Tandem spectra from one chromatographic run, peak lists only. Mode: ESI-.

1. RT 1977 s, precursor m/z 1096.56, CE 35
1050.21: 999

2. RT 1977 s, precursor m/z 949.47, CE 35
427.34: 11
571.37: 20
589.09: 19
607.39: 98
608.33: 24
625.37: 49
626.46: 14
751.34: 259
752.42: 105
769.26: 112
770.45: 44
787.37: 999
788.44: 329
913.36: 72
914.42: 24
931.30: 217
932.39: 99

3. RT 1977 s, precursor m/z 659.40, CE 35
590.03: 20
591.83: 19
599.32: 999
600.37: 315
611.87: 11
613.14: 16
635.51: 16

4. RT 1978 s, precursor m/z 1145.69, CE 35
746.23: 140
749.07: 103
760.33: 85
837.69: 79
856.94: 210
910.03: 53
918.12: 123
921.15: 67
923.54: 113
945.39: 380
946.44: 135
974.31: 142
975.29: 236
982.20: 111
983.03: 54
986.30: 62
996.29: 73
1019.28: 76
1041.25: 999
1051.15: 62
1053.27: 394
1055.89: 59
1064.69: 55
1081.38: 368
1088.54: 111
1097.05: 241
1097.88: 270
1098.49: 562
1099.25: 561
1106.45: 860
1107.29: 927
1108.22: 973
1109.13: 252
1114.98: 69
1125.95: 75
1128.13: 152

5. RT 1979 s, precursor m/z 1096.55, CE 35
1050.26: 999

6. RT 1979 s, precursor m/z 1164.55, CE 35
1050.37: 19
1072.36: 15
1118.17: 999

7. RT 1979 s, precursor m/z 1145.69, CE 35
460.97: 14
833.48: 19
917.97: 20
920.35: 17
928.48: 19
944.22: 75
945.25: 157
946.33: 72
974.34: 100
975.36: 180
976.28: 60
978.21: 53
982.81: 57
1034.78: 16
1041.09: 202
1050.34: 36
1052.51: 17
1053.43: 137
1054.26: 64
1066.34: 15
1076.22: 22
1081.43: 75
1090.15: 23
1097.90: 26
1098.81: 83
1099.65: 54
1102.45: 17
1106.09: 333
1107.19: 999
1108.29: 476
1109.20: 154
1109.90: 36
1120.82: 21
1123.13: 21
1125.27: 19
1126.75: 28

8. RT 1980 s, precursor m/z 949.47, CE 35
423.15: 11
571.26: 28
589.31: 23
607.30: 74
608.39: 18
625.40: 46
741.10: 15
751.29: 270
752.30: 76
769.46: 92
770.44: 41
787.30: 999
788.26: 345
829.33: 16
901.47: 17
902.57: 14
913.26: 59
914.37: 20
930.29: 11
931.35: 172
932.36: 82

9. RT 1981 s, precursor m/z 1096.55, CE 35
1050.27: 999

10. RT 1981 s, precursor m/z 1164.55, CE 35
1050.39: 20
1072.35: 10
1116.22: 12
1118.13: 999

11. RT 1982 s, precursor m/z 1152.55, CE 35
1104.42: 14
1106.20: 999

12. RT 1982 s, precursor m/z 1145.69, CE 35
746.03: 13
747.19: 42
813.48: 25
814.78: 12
944.30: 68
945.33: 161
946.26: 55
974.30: 74
975.31: 177
976.35: 59
977.33: 19
1040.97: 23
1041.64: 18
1048.40: 17
1050.17: 35
1053.31: 56
1054.30: 33
1055.44: 13
1074.45: 14
1098.69: 31
1099.30: 16
1106.55: 576
1107.39: 999
1108.29: 329
1109.30: 75
1110.37: 15
1121.64: 15
1124.63: 25
1125.65: 20

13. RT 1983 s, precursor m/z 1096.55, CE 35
1050.21: 999

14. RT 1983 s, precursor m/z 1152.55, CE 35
1106.24: 999

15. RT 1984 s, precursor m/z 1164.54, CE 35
1050.41: 22
1072.40: 15
1116.40: 12
1118.12: 999

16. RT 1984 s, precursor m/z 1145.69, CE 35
746.12: 29
747.17: 10
944.32: 78
945.38: 124
946.32: 44
974.30: 87
975.26: 127
976.20: 40
1053.14: 13
1106.20: 395
1107.26: 999
1108.27: 347
1109.28: 63

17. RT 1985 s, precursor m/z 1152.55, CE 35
1106.21: 999

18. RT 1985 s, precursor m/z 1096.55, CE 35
1050.26: 999

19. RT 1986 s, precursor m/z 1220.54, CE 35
1106.37: 25
1128.30: 12
1174.13: 999

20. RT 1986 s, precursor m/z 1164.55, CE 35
1050.36: 14
1072.20: 13
1116.32: 13
1118.18: 999

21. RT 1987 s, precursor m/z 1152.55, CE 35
1106.29: 999

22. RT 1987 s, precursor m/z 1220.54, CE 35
1106.26: 28
1128.32: 11
1174.14: 999

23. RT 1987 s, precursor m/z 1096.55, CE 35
1050.24: 999

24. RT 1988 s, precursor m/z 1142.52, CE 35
746.11: 36
812.23: 13
944.31: 183
945.43: 83
974.28: 174
975.40: 95
1050.33: 32
1051.46: 16
1106.26: 999
1107.26: 452

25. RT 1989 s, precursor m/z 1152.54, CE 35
1106.25: 999

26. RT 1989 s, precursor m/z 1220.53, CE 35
1106.24: 25
1128.24: 13
1174.09: 999

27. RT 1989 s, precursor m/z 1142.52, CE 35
746.16: 36
747.28: 10
812.45: 17
944.40: 193
945.34: 98
974.25: 203
975.37: 98
1050.38: 22
1051.26: 15
1106.27: 999
1107.36: 479

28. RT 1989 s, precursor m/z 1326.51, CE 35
746.20: 13
944.26: 118
945.34: 11
974.30: 114
1106.24: 999
1107.37: 66
1278.18: 15

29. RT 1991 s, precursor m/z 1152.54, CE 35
1106.27: 999

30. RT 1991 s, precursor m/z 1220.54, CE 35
1106.29: 27
1128.22: 16
1174.10: 999

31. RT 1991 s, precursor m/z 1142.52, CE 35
746.13: 38
747.12: 20
812.20: 15
944.24: 215
945.39: 94
974.29: 198
975.42: 90
1050.36: 11
1106.28: 999
1107.26: 449

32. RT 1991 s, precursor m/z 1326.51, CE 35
746.21: 11
944.38: 93
974.27: 92
1106.28: 999
1107.29: 68

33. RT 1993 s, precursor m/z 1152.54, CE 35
1106.28: 999

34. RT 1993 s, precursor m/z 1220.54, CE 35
1106.27: 27
1128.35: 15
1174.15: 999

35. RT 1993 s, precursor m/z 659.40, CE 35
589.80: 19
590.82: 11
591.99: 15
599.28: 999
600.27: 362
611.86: 17
612.95: 54
613.91: 19
635.71: 90
636.73: 15

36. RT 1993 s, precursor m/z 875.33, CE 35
524.79: 10
625.71: 60
668.09: 146
709.97: 250
727.87: 999
827.11: 19
828.28: 173
828.91: 648
829.89: 14

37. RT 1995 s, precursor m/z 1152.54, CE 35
1106.23: 999

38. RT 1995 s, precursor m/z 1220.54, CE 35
1106.34: 30
1128.23: 19
1174.13: 999

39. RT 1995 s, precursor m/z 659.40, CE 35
589.82: 20
590.88: 17
591.95: 16
599.36: 999
600.32: 365
611.75: 20
612.69: 34
613.80: 28
635.66: 57
636.94: 11

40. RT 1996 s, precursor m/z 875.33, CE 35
524.97: 10
625.63: 54
668.21: 104
709.97: 229
727.86: 999
728.79: 22
827.15: 23
828.75: 885

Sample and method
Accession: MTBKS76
